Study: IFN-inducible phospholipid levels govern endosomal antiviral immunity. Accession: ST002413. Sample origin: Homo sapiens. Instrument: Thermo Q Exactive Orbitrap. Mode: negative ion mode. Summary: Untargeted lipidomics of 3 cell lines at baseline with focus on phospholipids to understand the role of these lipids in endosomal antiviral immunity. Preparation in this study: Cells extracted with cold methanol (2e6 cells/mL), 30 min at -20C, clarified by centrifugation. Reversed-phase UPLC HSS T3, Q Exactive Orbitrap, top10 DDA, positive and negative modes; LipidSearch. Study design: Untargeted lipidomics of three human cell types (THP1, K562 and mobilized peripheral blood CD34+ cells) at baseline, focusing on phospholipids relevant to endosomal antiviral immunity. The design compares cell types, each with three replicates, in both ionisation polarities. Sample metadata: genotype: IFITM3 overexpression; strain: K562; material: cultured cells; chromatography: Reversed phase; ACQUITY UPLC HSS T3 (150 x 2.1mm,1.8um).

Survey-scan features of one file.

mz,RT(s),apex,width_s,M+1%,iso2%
315.183,197,3.9e3,20,-,-
163.040,197,3.7e3,34,-,-
253.146,198,5.3e3,50,-,-
176.970,199,1.3e4,186,-,-
448.139,199,3.8e3,4,-,-
182.989,200,4.6e3,39,-,-
183.067,200,4.3e3,8,-,-
265.182,200,3.7e3,13,-,-
211.063,201,4.1e3,23,-,-
168.078,201,4.0e3,17,-,-
150.067,201,3.2e4,27,-,-
178.966,201,5.6e3,81,-,-
195.078,201,3.8e3,10,-,-
283.167,201,3.8e3,5,-,-
214.153,203,5.9e3,66,-,-
241.575,203,5.8e3,25,-,-
293.250,203,5.3e3,91,-,-
270.147,203,4.8e3,8,-,-
193.087,203,4.2e3,49,-,-
1365.977,204,4.6e3,16,-,-
309.281,205,4.2e3,31,-,-
217.040,205,2.4e4,317,-,-
214.906,205,3.9e3,8,-,-
271.942,206,7.9e3,12,-,-
394.977,206,1.5e4,3,-,-
330.982,206,6.2e3,4,-,-
207.139,206,3.7e3,20,-,-
351.204,207,1.6e4,3,-,-
337.188,207,6.3e3,4,-,-
223.029,207,1.1e4,3,-,-
233.868,207,5.6e3,77,-,-
225.114,207,4.5e3,15,-,-
228.125,207,3.9e3,4,-,-
163.952,208,1.9e4,83,-,-
296.261,208,4.4e3,30,-,-
219.000,208,3.8e3,17,-,-
370.952,209,4.3e3,36,-,-
299.188,209,4.2e3,8,-,-
483.154,209,1.4e4,30,-,-
363.900,209,4.2e3,7,-,-
